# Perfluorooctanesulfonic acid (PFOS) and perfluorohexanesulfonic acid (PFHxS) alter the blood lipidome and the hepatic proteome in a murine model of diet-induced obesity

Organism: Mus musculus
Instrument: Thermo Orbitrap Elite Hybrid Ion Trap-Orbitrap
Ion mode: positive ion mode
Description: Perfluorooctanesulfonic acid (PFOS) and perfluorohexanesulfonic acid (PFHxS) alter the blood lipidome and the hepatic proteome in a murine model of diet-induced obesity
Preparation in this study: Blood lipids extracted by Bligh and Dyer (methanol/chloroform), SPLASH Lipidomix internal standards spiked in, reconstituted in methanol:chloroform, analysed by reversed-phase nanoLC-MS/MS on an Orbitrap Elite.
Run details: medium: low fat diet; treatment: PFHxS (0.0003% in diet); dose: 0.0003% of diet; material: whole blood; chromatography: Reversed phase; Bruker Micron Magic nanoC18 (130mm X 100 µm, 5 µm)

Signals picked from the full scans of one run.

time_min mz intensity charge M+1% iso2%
41.13 964.250 8.2e4 1 77 49
41.13 786.600 8.1e4 1 46 11
41.13 563.073 8.0e4 1 44 29
41.13 577.125 7.1e4 1 34 23
41.13 753.612 6.2e4 1 43 12
41.13 815.213 6.2e4 1 69 50
41.13 433.082 6.0e4 1 12 5
41.13 549.021 5.1e4 1 43 24
41.13 476.003 4.9e4 - - -
41.13 418.995 4.1e4 1 25 20
41.13 477.000 3.3e4 - - -
41.13 762.590 3.2e4 - - -
41.13 605.549 3.1e4 1 48 9
41.13 635.128 2.6e4 1 48 41
41.13 628.194 2.6e4 1 45 27
41.13 367.992 2.6e4 1 17 10
41.13 746.568 2.4e4 1 46 14
41.13 593.156 2.4e4 1 44 22
41.13 637.092 2.3e4 1 48 37
41.13 873.200 1.9e4 - - -
41.13 623.039 1.9e4 1 45 29
41.13 874.200 1.8e4 1 77 34
41.13 651.143 1.7e4 1 55 31
41.13 799.181 1.6e4 1 55 47
41.13 520.338 1.4e4 1 32 -
41.13 734.568 1.4e4 - - -
41.13 707.167 1.4e4 1 63 28
41.20 374.097 3.3e4 - - -
41.20 505.086 1.5e4 - - -
41.34 761.588 1.4e5 - - -
41.34 402.965 3.9e4 1 23 14
41.41 475.003 1.8e5 - - -
41.41 352.340 1.5e5 1 10 1
41.41 401.985 9.0e4 1 4 11
41.41 402.982 5.8e4 1 17 -
41.41 519.138 5.6e4 1 28 -
41.41 373.103 1.9e4 - - -
41.67 637.304 3.0e4 1 33 8
41.67 581.241 1.8e4 1 28 -
41.67 525.179 1.7e4 1 27 -
41.95 469.313 3.9e4 1 19 -
42.19 425.288 1.7e4 1 23 -
42.34 543.099 1.7e4 1 31 22
42.39 633.149 8.4e4 1 43 26
42.39 561.128 5.2e4 - - -
42.50 559.131 2.8e5 1 41 -
42.50 562.128 1.4e4 - - -
42.76 577.125 3.8e4 - - -
42.76 521.117 2.6e4 1 34 19
42.76 593.156 2.4e4 1 50 27
42.76 628.193 1.5e4 1 54 -
43.02 633.150 3.0e5 1 51 28
43.09 709.147 2.7e4 1 61 34
43.09 543.099 2.3e4 1 32 24
43.17 469.081 5.2e4 1 22 13
43.42 352.340 2.1e5 1 12 -
43.42 760.584 1.3e5 1 40 11
43.42 593.156 3.0e4 1 45 25
43.42 786.599 2.8e4 1 44 11
43.42 369.122 2.4e4 1 25 -
43.42 418.996 2.2e4 - - -
43.42 578.126 2.2e4 1 55 -
43.42 753.612 1.7e4 1 54 14
43.42 369.351 1.7e4 1 24 -
43.42 579.104 1.5e4 - - -
43.42 628.193 1.4e4 1 53 31
44.09 707.168 2.0e5 1 55 32
44.09 667.175 1.9e5 - - -
44.09 352.340 1.3e5 1 12 1
44.09 543.098 2.5e4 1 36 16
44.43 633.149 5.0e5 1 46 25
44.43 374.097 4.6e4 1 11 4
44.43 375.095 1.8e4 1 10 -
44.45 358.067 7.0e5 1 3 1
44.45 373.098 4.2e5 - - -
44.45 359.063 1.3e5 1 4 3
44.45 577.125 7.5e4 1 41 27
44.45 593.156 4.9e4 1 50 30
44.45 628.193 2.4e4 1 45 32
45.05 352.340 5.0e5 1 12 1
45.05 684.202 4.5e5 1 50 31
45.05 651.144 3.6e5 - - -
45.05 475.003 1.9e5 - - -
45.05 490.056 1.8e5 - - -
45.05 760.583 1.7e5 1 46 9
45.05 1037.268 1.5e5 1 97 88
45.05 1003.242 1.3e5 1 94 77
45.05 543.099 6.9e4 1 38 25
45.05 689.156 5.9e4 1 55 35
45.05 537.534 5.4e4 - - -
45.05 549.021 5.0e4 1 46 34
45.05 783.165 4.6e4 1 63 45
45.05 786.599 3.9e4 1 39 8
45.05 505.088 3.7e4 1 33 26
45.05 781.186 2.6e4 - - -
45.05 753.611 2.4e4 1 41 16
45.05 1116.283 2.3e4 - - -
45.05 782.186 2.2e4 1 38 -
45.05 1189.304 2.2e4 1 44 26
45.05 1077.260 2.2e4 1 90 73
45.05 369.086 2.0e4 - - -
45.05 653.123 2.0e4 1 48 37
45.05 623.039 1.9e4 1 54 -
45.05 566.070 1.6e4 - - -
45.05 832.239 1.6e4 1 79 -
45.05 369.352 1.6e4 1 23 -
45.05 1151.279 1.6e4 1 88 74
45.05 443.104 1.5e4 1 23 -
45.05 639.089 1.4e4 - - -
45.05 534.969 1.4e4 - - -
45.05 855.204 1.4e4 1 75 59
45.52 707.168 5.2e5 1 53 33
45.76 445.120 2.3e6 1 42 23
45.76 432.086 1.8e6 - - -
45.76 667.175 5.9e5 1 50 -
45.76 433.082 3.2e5 - - -
45.76 519.138 1.9e5 - - -
45.76 361.025 1.1e5 - - -
45.76 702.212 9.0e4 1 58 37
45.76 670.173 7.1e4 1 34 12
45.76 654.142 5.8e4 1 32 10
45.76 1185.305 4.4e4 - - -
45.76 521.134 3.6e4 - - -
45.76 579.104 3.3e4 - - -
45.76 373.104 3.0e4 - - -
45.76 449.113 2.7e4 1 16 -
45.82 521.117 7.2e4 1 33 20
46.01 503.107 3.1e6 1 49 31
46.01 963.250 1.3e6 1 94 90
46.01 651.144 5.0e5 1 50 29
46.01 669.173 1.8e5 - - -
46.01 563.073 1.6e5 1 44 26
46.01 1112.288 1.5e5 1 92 59
46.01 360.027 1.4e5 1 4 13
46.01 1111.287 1.4e5 - - -
46.01 815.212 1.2e5 1 70 55
46.01 929.223 1.1e5 1 72 73
46.01 947.218 8.8e4 1 93 71
46.01 595.135 6.9e4 1 40 26
46.01 367.992 6.0e4 - - -
46.01 418.996 5.5e4 1 27 -
46.01 924.268 5.3e4 1 84 70
46.01 1186.306 5.1e4 1 100 66
46.01 617.117 5.1e4 1 51 31
46.01 1000.285 5.1e4 - - -
46.01 507.101 5.0e4 1 22 -
46.01 447.100 4.8e4 1 27 -
46.01 725.162 4.5e4 1 56 35
46.01 875.198 4.1e4 - - -
46.01 637.091 3.7e4 1 55 -
46.01 538.537 2.2e4 1 14 -
46.01 417.040 2.0e4 - - -
46.01 799.180 1.9e4 - - -
46.01 800.180 1.5e4 1 64 -
46.01 1002.283 1.5e4 1 50 -
46.01 580.104 1.4e4 - - -
46.22 612.161 2.0e4 1 47 -
46.29 1003.241 1.2e5 1 91 74
46.29 369.122 7.1e4 - - -
46.29 998.286 6.7e4 1 86 -
46.29 1001.285 2.7e4 - - -
46.29 933.220 1.7e4 1 46 -
47.21 434.085 1.5e4 - - -
47.28 663.452 1.4e5 - - -
47.28 607.389 4.6e4 - - -
47.41 495.266 6.3e4 1 28 5
47.56 551.327 3.5e4 1 37 -
47.56 608.393 1.7e4 - - -
47.85 889.232 1.0e6 1 87 71
47.85 742.195 6.4e5 1 72 -
47.85 873.200 8.0e4 1 83 57
47.85 664.455 5.8e4 - - -
47.85 728.161 2.9e4 1 53 14
47.85 764.572 2.6e4 1 68 17
47.85 746.189 2.2e4 1 37 -
47.91 925.268 3.3e4 - - -
48.33 857.184 2.3e4 1 64 57
49.11 355.070 1.8e7 1 36 23
49.11 610.184 2.1e6 1 52 33
49.11 577.126 1.3e6 1 47 25
49.11 593.157 8.6e5 1 45 24
49.11 489.056 7.8e5 1 30 18
49.11 400.985 5.3e5 1 22 14
49.11 373.098 3.7e5 1 3 4
49.11 418.996 7.9e4 1 28 18
49.11 537.534 7.7e4 1 34 -
49.11 1116.283 5.8e4 - - -
49.11 402.964 5.5e4 1 26 22
49.11 505.089 5.4e4 1 36 -
49.11 382.045 2.9e4 - - -
49.11 1259.324 2.2e4 1 107 -
49.11 536.164 1.8e4 1 40 26
49.11 650.177 1.8e4 1 53 35
49.11 565.565 1.7e4 1 36 -
49.11 728.142 1.6e4 - - -
49.11 534.969 1.4e4 1 43 -
49.18 617.117 2.1e5 1 44 23
49.18 615.138 1.8e5 1 41 28
49.18 531.407 1.6e5 1 29 5
49.18 359.063 1.4e5 1 8 3
49.18 595.136 1.4e5 1 44 30
49.18 373.081 6.9e4 - - -
49.18 612.163 4.7e4 1 46 32
49.18 460.951 2.2e4 1 36 -
49.18 593.596 2.1e4 - - -
49.18 369.086 1.8e4 - - -
49.25 397.383 7.6e4 1 29 -
49.25 557.150 2.0e4 - - -
49.25 369.352 2.0e4 - - -
49.51 368.389 1.8e4 1 26 -
49.72 415.037 3.1e6 1 38 20
49.72 519.138 8.5e5 1 36 19
49.72 369.122 9.8e4 - - -
49.72 374.097 4.5e4 - - -
49.72 419.031 3.3e4 - - -
49.72 389.112 2.1e4 - - -
49.72 747.188 2.0e4 - - -
49.91 430.089 9.1e6 - - -
49.91 551.018 1.6e4 - - -
49.91 370.121 1.6e4 - - -
49.98 447.100 4.4e4 1 29 -
49.98 399.006 2.8e4 - - -
50.04 508.101 4.6e4 - - -
50.12 429.089 2.1e7 - - -
50.12 431.087 6.2e6 - - -
50.12 741.195 2.7e6 1 73 58
50.12 352.340 1.0e6 - - -
50.12 359.028 9.7e5 - - -
50.12 725.163 4.4e5 1 64 -
50.12 1111.287 3.4e5 1 104 101
50.12 1037.268 3.2e5 1 97 91
50.12 815.212 2.2e5 1 73 55
50.12 361.025 1.3e5 1 15 -
50.12 401.342 1.2e5 1 26 -
50.12 367.992 9.6e4 1 22 15
50.12 564.074 9.5e4 - - -
50.12 1186.306 8.9e4 1 105 76
50.12 637.091 7.5e4 1 53 -
50.12 521.118 5.6e4 - - -
50.12 434.082 4.2e4 1 13 -
50.12 1042.265 4.0e4 1 42 17
50.12 477.000 3.8e4 - - -
50.12 799.180 3.8e4 1 64 -
50.12 553.388 3.5e4 1 26 -
50.12 667.174 3.5e4 - - -
50.12 623.039 2.9e4 - - -
50.12 580.105 2.6e4 - - -
50.12 413.058 2.4e4 - - -
50.12 383.331 2.2e4 - - -
50.12 767.172 2.0e4 - - -
50.12 449.121 1.7e4 - - -
50.12 802.160 1.6e4 - - -
50.12 712.110 1.6e4 1 72 -
50.12 475.040 1.6e4 - - -
50.12 581.101 1.6e4 1 36 -
50.12 507.084 1.6e4 - - -
50.12 729.140 1.5e4 1 46 -
50.12 934.220 1.5e4 - - -
50.31 1077.260 7.5e4 1 103 90
50.31 549.021 6.1e4 1 44 -
50.31 476.003 5.2e4 - - -
50.31 639.627 4.4e4 1 45 -
50.31 617.154 4.1e4 1 49 34
50.31 841.151 2.7e4 1 70 54
50.31 443.105 2.6e4 - - -
50.31 1059.249 1.9e4 1 95 70
50.31 1021.236 1.9e4 - - -
50.31 913.191 1.8e4 1 78 49
50.31 767.135 1.5e4 1 56 -
50.31 441.298 1.4e4 1 30 -
50.38 503.108 1.2e7 1 50 36
50.38 781.187 6.0e6 1 73 61
50.38 445.120 5.9e6 1 44 25
50.38 467.102 3.0e6 1 41 20
50.38 776.232 1.9e6 1 68 50
50.38 744.192 6.0e5 1 34 10
50.38 1003.241 4.8e5 1 92 73
50.38 929.223 2.8e5 1 83 62
50.38 507.101 2.5e5 - - -
50.38 563.073 2.4e5 - - -
50.38 998.286 2.1e5 1 90 71
50.38 727.161 1.9e5 1 46 14
50.38 360.027 1.8e5 - - -
50.38 462.147 1.6e5 1 24 20
50.38 855.204 1.5e5 1 67 51
50.38 1151.278 1.3e5 1 107 100
50.38 924.267 1.1e5 1 91 64
50.38 1041.265 1.0e5 - - -
50.38 1185.305 9.1e4 - - -
50.38 1146.323 7.4e4 1 104 102
50.38 449.113 7.0e4 - - -
50.38 565.071 6.3e4 1 36 -
50.38 832.238 5.7e4 1 72 57
50.38 850.248 5.7e4 1 64 58
50.38 601.176 5.4e4 1 42 28
50.38 579.105 5.2e4 - - -
50.38 1054.294 4.7e4 1 80 66
50.38 653.123 4.4e4 1 61 31
50.38 707.167 4.1e4 1 49 35
50.38 1072.305 4.1e4 1 98 79
50.38 797.159 3.8e4 1 66 38
50.38 746.604 3.6e4 1 51 -
50.38 988.211 3.3e4 1 59 36
50.38 711.110 3.1e4 - - -
50.38 471.095 3.1e4 - - -
50.38 982.253 3.1e4 1 67 79
50.38 801.160 3.0e4 - - -
50.38 788.605 2.9e4 - - -
50.38 1225.297 2.8e4 1 110 108
50.38 987.209 2.8e4 - - -
50.38 639.089 2.7e4 - - -
50.38 1117.282 2.6e4 - - -
50.38 784.584 2.5e4 1 47 -
50.38 718.572 2.5e4 1 53 -
50.38 522.118 2.5e4 - - -
50.38 623.613 2.3e4 1 41 -
50.38 489.092 2.2e4 1 47 -
50.38 801.179 2.2e4 - - -
50.38 744.588 2.0e4 1 40 -
50.38 1022.237 2.0e4 1 59 -
50.38 772.584 1.9e4 1 43 -
50.38 684.201 1.9e4 1 59 -
50.38 906.257 1.9e4 1 86 56
50.38 523.114 1.9e4 - - -
50.38 1220.342 1.8e4 1 90 80
50.38 354.337 1.7e4 - - -
50.38 483.076 1.7e4 - - -
50.38 645.203 1.7e4 1 53 38
50.38 908.236 1.6e4 1 91 56
50.38 759.572 1.5e4 - - -
50.38 493.387 1.5e4 - - -
50.38 837.195 1.5e4 - - -
50.38 1096.256 1.5e4 1 78 -
50.38 810.598 1.5e4 1 63 -
50.38 765.154 1.4e4 - - -
50.38 624.039 1.4e4 - - -
50.38 433.046 1.4e4 - - -
50.38 751.193 1.4e4 1 45 -
50.38 838.193 1.3e4 1 52 -
50.65 353.343 1.9e5 - - -
50.86 760.584 1.6e6 1 46 -
50.86 691.136 3.5e5 1 49 31
50.86 786.599 3.5e5 1 43 9
50.86 753.613 1.9e5 1 42 10
50.86 686.181 1.7e5 1 50 34
50.86 746.568 8.1e4 1 43 -
50.86 734.568 5.3e4 1 41 -
50.86 806.567 3.9e4 1 54 -
50.86 758.568 3.1e4 - - -
50.86 763.593 2.2e4 - - -
50.86 803.167 1.9e4 1 57 53
50.86 732.552 1.7e4 1 53 -
50.86 433.089 1.5e4 - - -
50.86 669.154 1.4e4 - - -
51.42 808.580 3.0e4 1 47 -
51.42 768.551 2.2e4 1 43 11
51.42 775.593 1.7e4 1 37 14
51.50 782.565 1.5e5 1 43 5
51.57 762.590 1.4e5 - - -
51.64 399.080 2.0e4 2 60 -
51.72 392.292 2.2e4 1 26 -
52.32 393.086 7.3e4 1 12 -
52.32 471.131 2.2e4 1 21 -
52.42 451.164 3.9e5 1 20 2
52.42 473.146 1.9e5 1 15 2
52.42 433.153 3.4e4 1 16 -
52.49 395.102 1.3e5 1 12 1
52.55 605.549 1.6e5 - - -
52.55 577.518 4.6e4 - - -
52.55 494.324 3.2e4 1 20 -
52.55 476.313 2.6e4 1 24 -
52.63 478.329 1.8e5 1 20 2
52.71 489.111 2.6e4 1 16 -
52.78 496.340 7.8e4 1 19 3
52.78 526.329 7.8e4 1 23 3
52.78 570.547 6.5e4 1 31 5
52.78 606.553 5.5e4 1 18 -
52.78 603.533 2.2e4 1 38 -
52.78 578.521 1.5e4 - - -
52.84 544.339 1.7e5 1 25 2
52.84 502.329 7.3e4 1 21 -
52.84 504.345 2.6e4 1 25 -
52.84 518.321 1.7e4 1 25 -
52.96 724.197 1.6e4 1 57 -
53.04 520.339 1.4e5 1 24 3
53.04 703.573 4.4e4 1 39 -
53.04 546.355 2.4e4 1 29 -
53.04 542.321 1.6e4 1 29 -
53.04 790.557 1.6e4 1 46 15
53.25 777.233 3.7e5 - - -
53.25 778.231 3.1e5 1 45 15
53.30 522.355 4.0e4 1 27 -
53.30 999.288 1.5e4 1 76 -
